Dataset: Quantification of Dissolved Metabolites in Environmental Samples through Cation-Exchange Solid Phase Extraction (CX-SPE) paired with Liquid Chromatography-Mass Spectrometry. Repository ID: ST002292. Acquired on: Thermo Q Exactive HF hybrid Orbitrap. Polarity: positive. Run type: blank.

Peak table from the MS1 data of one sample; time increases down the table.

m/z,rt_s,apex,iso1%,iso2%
156.102,449,1.9e4,-,-
134.096,450,2.4e4,-,-
421.048,450,2.3e4,-,-
406.056,450,2.3e4,-,-
155.087,451,3.1e4,-,-
180.885,451,2.6e4,-,-
141.102,451,1.6e4,-,-
232.062,452,4.3e4,-,-
475.143,452,3.9e4,-,-
202.993,452,3.8e4,-,-
580.687,452,3.1e4,-,-
179.064,452,3.1e4,-,-
315.301,452,2.4e4,-,-
158.081,452,2.4e4,-,-
148.112,452,2.4e4,-,-
88.022,452,2.4e4,-,-
127.062,452,2.3e4,-,-
384.978,452,2.3e4,-,-
108.081,452,2.2e4,-,-
141.074,452,2.1e4,-,-
163.123,452,2.1e4,-,-
140.986,452,2.0e4,-,-
256.059,453,5.8e4,-,-
550.709,453,4.3e4,-,-
249.124,453,3.1e4,-,-
180.831,453,3.1e4,-,-
144.928,453,2.4e4,-,-
120.081,453,2.4e4,-,-
142.123,453,2.2e4,-,-
198.186,453,2.1e4,-,-
144.081,453,2.1e4,-,-
489.046,454,8.5e4,-,-
656.253,454,7.9e4,-,-
504.124,454,4.4e4,-,-
251.055,454,4.4e4,-,-
252.049,454,4.4e4,-,-
368.601,454,3.8e4,-,-
135.011,454,3.3e4,-,-
579.688,454,3.3e4,-,-
224.100,454,3.2e4,-,-
352.047,454,2.9e4,-,-
238.061,454,2.6e4,-,-
96.058,454,2.6e4,-,-
77.039,454,2.5e4,-,-
284.197,454,2.1e4,-,-
62.471,454,1.8e4,-,-
444.167,454,1.7e4,-,-
100.937,455,1.1e5,-,-
615.262,455,5.7e4,-,-
425.178,455,5.1e4,-,-
104.969,455,4.5e4,-,-
410.184,455,3.5e4,-,-
245.095,455,3.1e4,-,-
136.019,455,3.1e4,-,-
145.076,455,3.0e4,-,-
179.118,455,2.6e4,-,-
176.139,455,2.6e4,-,-
354.051,455,2.3e4,-,-
371.229,455,2.2e4,-,-
198.149,455,2.0e4,-,-
86.097,455,1.9e4,-,-
180.380,456,5.5e4,-,-
181.647,456,5.2e4,-,-
90.917,456,4.5e4,-,-
467.147,456,4.0e4,-,-
131.163,456,2.7e4,-,-
148.097,456,2.5e4,-,-
166.086,456,2.3e4,-,-
126.086,456,2.3e4,-,-
97.065,456,2.2e4,-,-
136.994,457,5.5e4,-,-
150.965,457,5.1e4,-,-
163.001,457,4.1e4,-,-
106.948,457,3.4e4,-,-
431.385,457,3.3e4,-,-
422.203,457,2.8e4,-,-
411.261,457,2.5e4,-,-
98.061,457,2.5e4,-,-
502.920,457,2.0e4,-,-
659.288,457,1.9e4,-,-
181.193,458,4.0e4,-,-
227.158,458,3.2e4,-,-
78.956,458,2.8e4,-,-
143.118,458,1.5e4,-,-
236.081,458,4.8e4,-,-
613.246,458,4.2e4,-,-
150.113,458,3.3e4,-,-
216.066,458,2.9e4,-,-
180.885,458,2.9e4,-,-
132.056,458,2.1e4,-,-
177.114,458,1.7e4,-,-
256.984,458,1.6e4,-,-
447.160,459,1.0e5,-,-
461.139,459,8.1e4,-,-
136.022,459,6.3e4,-,-
578.275,459,6.1e4,-,-
524.216,459,4.8e4,-,-
181.140,459,3.5e4,-,-
447.692,459,2.9e4,-,-
213.160,459,2.7e4,-,-
